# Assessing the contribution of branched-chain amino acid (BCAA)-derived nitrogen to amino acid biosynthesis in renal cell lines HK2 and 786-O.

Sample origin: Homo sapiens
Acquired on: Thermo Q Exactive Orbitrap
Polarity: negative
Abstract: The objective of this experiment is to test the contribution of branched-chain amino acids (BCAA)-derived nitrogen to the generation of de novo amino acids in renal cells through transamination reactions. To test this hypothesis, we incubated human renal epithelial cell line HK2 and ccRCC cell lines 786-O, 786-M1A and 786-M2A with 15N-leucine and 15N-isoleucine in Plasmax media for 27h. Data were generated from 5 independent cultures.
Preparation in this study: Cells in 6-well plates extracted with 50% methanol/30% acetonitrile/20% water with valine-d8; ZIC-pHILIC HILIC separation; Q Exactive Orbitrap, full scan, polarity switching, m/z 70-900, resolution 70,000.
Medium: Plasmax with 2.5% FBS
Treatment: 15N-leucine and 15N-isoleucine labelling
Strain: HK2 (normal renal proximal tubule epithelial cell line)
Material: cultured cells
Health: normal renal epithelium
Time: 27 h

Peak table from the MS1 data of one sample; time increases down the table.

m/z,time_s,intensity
143.045,627,9.6e4
103.053,628,8.1e5
306.020,628,6.8e5
406.001,628,5.5e5
657.123,628,3.5e5
387.999,628,2.5e5
344.023,628,2.5e5
306.140,628,2.4e5
228.098,628,1.7e5
245.077,628,1.1e5
368.988,628,1.0e5
76.521,629,6.8e5
288.066,629,4.3e5
321.087,629,2.9e5
386.002,629,2.1e5
254.078,629,2.0e5
135.540,629,1.5e5
366.043,629,1.3e5
245.103,629,6.1e4
651.108,629,5.8e4
329.053,630,7.1e5
305.044,630,6.0e5
273.085,630,4.2e5
304.060,630,3.9e5
175.024,630,3.8e5
346.055,630,3.0e5
262.086,630,1.8e5
129.540,630,1.6e5
76.770,630,1.3e5
87.055,630,9.7e4
635.141,632,1.0e6
153.033,632,6.2e5
129.038,632,6.2e5
658.121,632,1.9e5
260.088,632,1.6e5
160.007,632,1.5e5
197.056,632,1.5e5
344.031,632,1.1e5
254.061,632,8.1e4
125.899,633,4.7e5
170.045,633,2.0e5
177.033,633,2.0e5
210.088,633,1.8e5
85.029,634,3.2e5
146.093,634,2.8e5
169.030,634,2.8e5
186.025,634,7.2e4
88.040,635,1.1e6
475.111,635,7.0e5
497.092,635,4.1e5
476.108,635,3.2e5
306.016,635,3.0e5
144.066,635,2.8e5
491.075,635,2.4e5
147.060,635,2.3e5
128.030,635,2.2e5
294.095,635,2.1e5
332.042,635,9.6e4
232.058,637,3.8e5
234.978,637,3.2e5
331.045,637,2.2e5
203.000,637,2.1e5
236.976,637,1.6e5
86.024,637,1.6e5
275.087,637,7.7e4
316.076,638,1.1e6
293.098,638,4.0e5
236.173,638,3.5e5
80.965,638,2.7e5
110.985,638,2.0e5
249.149,638,1.8e5
357.133,638,1.6e5
184.001,638,8.6e4
488.161,638,8.5e4
322.083,638,6.6e4
138.019,639,6.5e5
146.024,639,5.9e5
204.051,639,5.4e5
337.062,639,3.8e5
145.997,639,2.9e5
201.981,639,2.1e5
100.040,639,1.4e5
190.060,639,1.3e5
265.147,639,6.3e4
202.003,640,7.4e5
146.029,640,7.3e5
147.036,640,5.0e5
267.071,640,4.2e5
146.096,640,3.0e5
96.009,640,2.5e5
338.059,640,2.3e5
265.082,640,2.0e5
140.071,640,2.0e5
93.018,640,1.3e5
379.977,640,1.2e5
172.025,640,7.7e4
129.038,642,1.0e6
103.999,642,6.6e5
146.056,642,4.6e5
129.019,642,3.9e5
129.055,642,2.7e5
146.067,642,2.5e5
208.020,642,2.2e5
147.023,642,1.8e5
359.044,642,1.3e5
122.032,642,1.1e5
166.022,642,7.0e4
521.131,643,8.2e5
191.019,643,7.1e5
245.970,643,5.7e5
383.083,643,5.7e5
302.099,643,4.2e5
262.069,643,2.9e5
183.970,643,2.7e5
562.034,643,1.6e5
246.967,643,1.6e5
213.078,643,1.2e5
125.097,643,1.1e5
685.083,643,1.0e5
140.011,643,9.1e4
574.099,643,7.8e4
125.900,644,5.3e5
361.101,644,3.2e5
143.071,644,1.7e5
543.113,644,1.7e5
243.061,644,1.5e5
134.047,644,1.4e5
215.960,644,1.4e5
565.095,644,1.1e5
384.080,644,1.1e5
93.018,644,8.7e4
558.063,644,8.3e4
121.029,646,8.9e5
320.010,646,6.6e5
147.029,646,4.5e5
388.013,646,4.3e5
429.103,646,2.2e5
214.832,646,2.2e5
221.118,646,2.2e5
397.987,646,2.1e5
321.008,646,1.9e5
94.982,646,1.2e5
465.989,646,1.1e5
78.958,646,1.0e5
131.034,646,6.8e4
225.098,647,4.0e5
684.083,647,2.8e5
471.104,647,2.4e5
215.045,647,2.0e5
78.957,647,1.1e5
116.071,647,1.0e5
398.985,647,8.8e4
318.021,647,8.6e4
240.044,647,7.4e4
173.045,647,7.1e4
90.971,648,1.1e6
236.030,648,6.6e5
451.085,648,1.4e5
235.953,648,1.3e5
211.133,648,7.3e4
359.168,648,6.4e4
154.087,649,1.1e5
343.075,649,1.1e5
127.040,649,7.5e4
121.040,651,5.8e5
89.037,651,4.8e5
301.064,651,4.0e5
207.102,651,1.2e5
171.102,651,9.2e4
216.830,651,8.1e4
115.016,652,2.9e5
174.027,652,2.8e5
302.061,652,2.1e5
369.067,652,1.8e5
94.993,652,1.6e5
155.107,652,1.2e5
185.081,652,9.8e4
112.985,652,9.1e4
281.248,652,8.3e4
173.852,652,6.2e4
174.018,653,4.8e5
144.975,653,3.4e5
145.123,653,2.5e5
132.024,653,2.5e5
249.170,653,1.3e5
205.832,653,1.2e5
110.024,653,9.3e4
349.088,654,1.5e5
203.833,654,1.1e5
323.046,654,1.1e5
483.077,654,1.0e5
156.030,656,1.1e6
89.037,656,7.4e5
196.022,656,4.7e5
113.037,656,1.8e5
330.056,656,1.6e5
107.050,656,1.6e5
309.031,656,1.6e5
343.124,656,9.9e4
307.114,656,8.5e4
112.040,657,8.3e5
129.092,657,7.3e5
329.060,657,5.7e5
155.009,657,5.0e5
273.965,657,4.0e5
115.016,657,3.9e5
187.987,657,2.5e5
157.027,657,2.1e5
231.955,657,1.7e5
371.069,657,1.6e5
196.070,657,1.3e5
442.068,657,1.3e5
461.095,657,1.1e5
216.012,657,1.0e5
166.050,657,8.1e4
174.015,658,9.5e5
288.046,658,6.4e5
174.052,658,5.4e5
125.900,658,4.2e5
152.035,658,2.3e5
382.550,658,2.0e5
185.154,658,1.8e5
175.013,658,1.7e5
351.041,658,1.0e5
265.067,658,1.0e5
111.008,658,8.8e4
174.034,659,9.0e5
174.065,659,7.0e5
174.025,659,2.7e5
132.046,659,2.1e5
160.061,659,1.5e5
175.060,659,1.4e5
331.013,659,1.3e5
132.040,659,6.4e4
132.015,661,1.9e5
272.053,661,1.9e5
125.097,661,1.3e5
425.982,661,1.2e5
93.019,661,9.3e4
133.022,661,8.0e4
156.012,662,2.5e5
194.004,662,1.9e5
174.059,662,1.5e5
151.039,662,1.5e5
468.128,662,1.0e5
167.057,662,8.7e4
296.037,662,7.7e4
116.007,662,7.3e4
202.035,662,7.0e4
114.056,663,5.1e5
169.024,663,3.3e5
98.967,663,3.3e5
76.970,663,3.1e5
115.920,663,3.0e5
145.061,663,2.6e5
99.925,663,2.1e5
541.053,663,2.1e5
148.050,663,2.0e5
146.039,663,1.7e5
198.954,663,1.7e5
129.038,663,1.6e5
135.970,663,1.5e5
208.020,663,1.5e5
259.017,663,1.5e5
141.923,663,8.6e4
383.049,663,8.5e4
383.972,665,1.4e5
190.017,665,1.1e5
126.905,665,7.2e4
305.994,666,2.4e5
132.026,666,1.8e5
320.010,666,1.2e5
122.967,666,1.0e5
273.882,666,8.5e4
94.030,666,8.0e4
259.975,666,7.1e4
75.008,666,6.0e4
235.953,667,4.3e5
217.007,667,2.4e5
78.959,667,2.4e5
397.988,667,7.2e4
128.035,668,1.0e6
154.027,668,5.1e5
404.104,668,1.8e5
474.145,668,8.5e4
217.082,668,7.7e4
242.103,668,6.3e4
277.144,668,6.1e4
168.049,668,5.8e4
129.092,670,5.7e5
125.900,670,3.8e5
96.977,670,3.3e5
143.915,670,1.5e5
94.993,670,1.3e5
133.014,670,1.1e5
341.108,670,1.1e5
337.077,670,7.1e4
236.952,670,6.1e4
154.947,671,8.5e5
278.000,671,2.0e5
343.090,671,1.5e5
163.061,671,9.9e4
231.023,671,9.7e4
238.108,671,6.0e4
348.053,671,6.0e4
105.936,672,5.8e5
78.959,672,3.3e5
114.936,672,9.4e4
145.050,672,8.8e4
157.050,672,8.6e4
137.035,672,8.4e4
133.087,672,7.7e4
147.029,673,5.4e5
122.985,673,4.6e5
152.011,673,4.0e5
280.035,673,1.2e5
242.079,673,8.6e4
307.114,673,8.5e4
449.106,673,8.3e4
144.975,675,4.4e5
118.051,675,2.6e5
118.951,675,1.2e5
159.066,675,9.9e4
136.962,675,7.8e4
83.036,675,5.9e4
104.035,676,8.9e5
95.980,676,5.5e5
154.062,676,4.2e5
78.959,676,4.0e5
226.048,676,1.6e5
95.962,676,1.6e5
180.951,676,1.4e5
156.066,676,9.8e4
294.178,676,9.4e4
219.186,676,9.0e4
427.124,676,6.9e4
372.004,676,6.1e4
184.037,676,6.1e4
173.957,677,5.7e5
169.098,677,3.7e5
146.965,677,2.6e5
168.042,677,2.4e5
228.064,677,2.1e5
154.036,677,1.0e5
113.060,677,8.8e4
262.144,677,7.4e4
322.036,677,5.8e4
171.006,679,8.4e5
334.125,679,6.7e5
76.970,679,3.9e5
195.050,679,3.6e5
103.003,679,1.4e5
266.040,679,7.8e4
246.063,679,7.3e4
350.023,679,5.8e4
229.082,680,1.4e5
93.019,680,1.0e5
244.033,680,7.1e4
173.957,681,7.5e5
179.055,681,6.5e5
293.175,681,4.1e5
125.900,681,3.9e5
155.946,681,1.3e5
233.077,681,1.2e5
131.035,681,7.8e4
199.133,681,7.1e4
171.006,682,9.3e5
193.035,682,8.3e5
164.035,682,2.7e5
233.923,682,1.5e5
80.917,682,1.5e5
234.921,682,1.3e5
393.986,682,7.0e4
262.907,682,6.7e4
256.236,682,6.0e4
232.924,684,9.4e5
174.954,684,4.6e5
313.930,684,2.0e5
253.049,684,1.3e5
300.048,684,1.0e5
172.949,684,5.8e4
103.040,685,2.1e5
162.959,685,1.8e5
281.150,685,1.2e5
240.143,685,1.2e5
140.919,685,1.1e5
310.901,685,1.0e5
94.977,685,7.5e4
183.081,685,6.4e4
294.903,685,6.1e4
129.092,686,6.3e5
280.103,686,1.2e5
292.891,686,6.0e4
78.959,687,2.2e5
228.931,687,1.6e5
113.024,687,1.0e5
100.040,687,8.5e4
121.029,689,8.3e5
99.008,689,3.1e5
284.098,689,2.0e5
